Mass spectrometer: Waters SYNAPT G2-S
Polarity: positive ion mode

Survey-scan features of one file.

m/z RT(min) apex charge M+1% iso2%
836.253 0.71 8.0e2 - - -
415.045 0.71 6.8e2 - - -
515.248 0.71 4.6e2 - - -
539.171 0.71 4.0e2 - - -
139.917 0.74 2.1e3 - - -
610.195 0.78 6.3e3 - - -
516.251 0.78 4.7e2 - - -
430.096 0.78 3.3e2 - - -
684.215 0.81 6.9e3 - - -
1056.318 0.81 1.4e3 - - -
1054.318 0.81 1.3e3 - - -
504.116 0.81 3.5e2 - - -
169.969 0.81 3.5e2 - - -
873.285 0.81 3.3e2 - - -
980.297 0.84 1.8e3 - - -
355.076 0.84 1.4e3 - - -
140.004 0.84 9.9e2 - - -
101.951 0.84 9.1e2 - - -
710.217 0.84 8.0e2 - - -
689.205 0.84 5.0e2 - - -
160.989 0.84 4.4e2 - - -
215.260 0.84 4.2e2 - - -
360.369 0.90 3.2e4 - - -
98.976 0.90 7.3e3 - - -
686.214 0.90 3.7e3 - - -
983.297 0.90 1.2e3 - - -
772.251 0.90 3.7e2 - - -
164.095 0.90 3.3e2 - - -
269.104 0.93 1.2e3 - - -
112.897 0.93 5.0e2 - - -
157.977 0.93 4.8e2 - - -
365.112 0.93 3.2e2 - - -
309.876 0.93 3.2e2 - - -
268.304 0.96 1.4e3 1 23 -
240.272 1.00 5.7e3 1 21 -
611.195 1.00 3.5e3 - - -
366.415 1.00 4.0e2 - - -
186.996 1.00 3.7e2 - - -
833.257 1.03 2.8e3 - - -
361.372 1.06 7.9e3 - - -
909.276 1.06 1.3e3 1 48 -
82.998 1.06 7.4e2 - - -
125.027 1.06 4.3e2 - - -
167.966 1.06 3.7e2 - - -
1128.339 1.12 8.2e2 - - -
1129.341 1.15 1.1e3 - - -
262.986 1.15 4.6e2 - - -
270.107 1.15 4.2e2 - - -
519.146 1.15 4.2e2 - - -
458.480 1.18 5.4e3 - - -
158.014 1.18 9.5e2 - - -
1131.336 1.18 6.5e2 - - -
285.340 1.18 4.3e2 - - -
705.144 1.18 3.7e2 - - -
504.117 1.18 3.7e2 - - -
332.337 1.22 1.7e5 - - -
685.216 1.22 4.7e3 - - -
835.255 1.22 1.2e3 - - -
212.241 1.22 7.8e2 - - -
210.997 1.22 4.0e2 - - -
693.200 1.22 3.2e2 - - -
281.056 1.25 1.1e3 - - -
1058.314 1.25 5.5e2 - - -
348.332 1.25 4.2e2 - - -
371.071 1.28 4.1e2 - - -
1130.340 1.34 9.7e2 - - -
614.191 1.34 5.3e2 - - -
240.870 1.34 4.9e2 - - -
612.193 1.37 2.7e3 - - -
834.255 1.37 2.2e3 - - -
761.234 1.37 1.8e3 - - -
984.303 1.37 6.7e2 - - -
910.268 1.37 4.5e2 1 70 -
141.914 1.37 4.3e2 - - -
219.145 1.37 3.3e2 - - -
346.317 1.37 3.2e2 - - -
334.343 1.40 4.4e3 - - -
516.250 1.40 3.8e2 - - -
183.115 1.40 3.3e2 - - -
341.023 1.44 5.2e2 - - -
613.193 1.47 1.2e3 - - -
1057.317 1.47 9.2e2 - - -
551.641 1.47 4.7e2 - - -
306.311 1.50 5.7e2 - - -
413.272 1.50 4.6e2 - - -
107.968 1.56 7.9e2 - - -
357.074 1.56 3.7e2 - - -
909.276 1.59 1.1e3 - - -
779.164 1.59 4.3e2 - - -
262.982 1.59 3.9e2 - - -
126.023 1.59 3.6e2 - - -
165.968 1.62 5.6e2 - - -
688.213 1.65 9.7e2 - - -
710.220 1.65 7.1e2 - - -
1131.337 1.65 6.8e2 - - -
338.347 1.65 3.4e2 - - -
124.026 1.69 1.7e3 - - -
836.247 1.69 4.6e2 - - -
688.221 1.69 3.7e2 - - -
715.174 1.69 3.6e2 - - -
429.098 1.74 5.2e2 - - -
752.254 1.78 6.0e2 - - -
519.150 1.81 3.7e2 - - -
460.489 1.84 3.9e2 - - -
763.230 1.84 3.4e2 - - -
242.288 1.87 1.1e3 - - -
1131.346 1.87 6.8e2 - - -
332.362 1.87 5.5e2 - - -
285.337 1.87 4.3e2 - - -
97.992 1.87 4.1e2 - - -
711.223 1.87 4.0e2 1 55 -
362.375 1.91 1.3e3 - - -
160.989 1.91 4.3e2 - - -
762.222 1.91 4.2e2 - - -
171.151 1.91 4.1e2 - - -
125.030 1.91 3.7e2 - - -
503.116 1.96 5.9e2 - - -
356.076 1.96 5.4e2 - - -
909.284 2.00 7.6e2 - - -
1058.317 2.00 5.0e2 - - -
332.359 2.03 7.1e2 - - -
163.971 2.06 8.0e2 - - -
460.485 2.06 4.5e2 - - -
530.539 2.06 3.9e2 - - -
710.221 2.09 6.9e2 1 30 -
688.204 2.09 3.6e2 - - -
981.298 2.13 1.6e3 - - -
911.269 2.13 3.6e2 - - -
212.845 2.13 3.2e2 - - -
284.336 2.18 1.5e3 - - -
836.256 2.18 6.3e2 - - -
1132.347 2.18 4.7e2 - - -
927.207 2.18 3.7e2 - - -
332.362 2.21 4.8e2 - - -
763.237 2.21 3.5e2 - - -
781.167 2.21 3.3e2 - - -
1057.318 2.25 7.6e2 - - -
835.255 2.28 1.2e3 - - -
570.608 2.28 4.8e2 1 40 -
180.897 2.28 3.5e2 - - -
413.275 2.28 3.5e2 - - -
333.340 2.37 3.7e4 - - -
611.195 2.37 3.5e3 - - -
214.256 2.37 1.9e3 - - -
1056.320 2.37 1.3e3 - - -
910.274 2.37 9.1e2 - - -
111.093 2.37 8.9e2 - - -
948.308 2.37 8.3e2 - - -
947.305 2.37 7.7e2 - - -
873.282 2.37 7.2e2 1 59 84
112.088 2.37 7.2e2 - - -
151.100 2.37 6.8e2 - - -
125.084 2.37 5.8e2 - - -
157.977 2.37 5.0e2 - - -
516.555 2.37 4.8e2 - - -
949.300 2.37 4.5e2 - - -
1133.336 2.37 4.2e2 - - -
711.221 2.37 3.6e2 - - -
487.515 2.40 1.4e3 - - -
388.400 2.40 4.4e2 - - -
149.085 2.40 3.2e2 - - -
1129.323 2.43 3.4e2 - - -
270.107 2.43 3.4e2 - - -
326.383 2.47 8.6e2 - - -
503.121 2.47 3.8e2 - - -
285.338 2.50 3.9e2 - - -
539.172 2.50 3.8e2 - - -
357.073 2.59 4.1e2 - - -
698.232 2.62 4.1e2 - - -
985.291 2.62 3.5e2 - - -
335.347 2.65 4.0e2 - - -
306.310 2.65 3.9e2 - - -
519.150 2.69 3.6e2 - - -
751.250 2.72 1.4e3 - - -
362.376 2.72 1.2e3 - - -
183.115 2.72 3.5e2 - - -
285.336 2.75 4.2e2 - - -
1131.328 2.75 3.2e2 - - -
1058.317 2.81 4.4e2 - - -
537.181 2.84 7.3e2 - - -
373.324 2.84 6.0e2 - - -
196.871 2.84 3.6e2 - - -
1055.330 2.87 6.6e2 - - -
149.025 2.87 4.5e2 - - -
341.023 2.87 4.4e2 - - -
366.417 2.87 3.4e2 - - -
1057.326 2.90 6.5e2 - - -
550.637 2.97 9.8e2 - - -
693.191 2.97 6.5e2 - - -
306.311 2.97 6.5e2 - - -
429.098 3.03 5.3e2 - - -
160.904 3.03 3.2e2 - - -
332.412 3.09 5.6e2 - - -
194.122 3.09 3.8e2 - - -
332.360 3.12 4.4e2 - - -
402.418 3.16 3.5e2 - - -
910.283 3.24 4.5e2 - - -
542.574 3.34 3.2e2 - - -
710.218 3.37 7.1e2 - - -
693.187 3.37 5.5e2 - - -
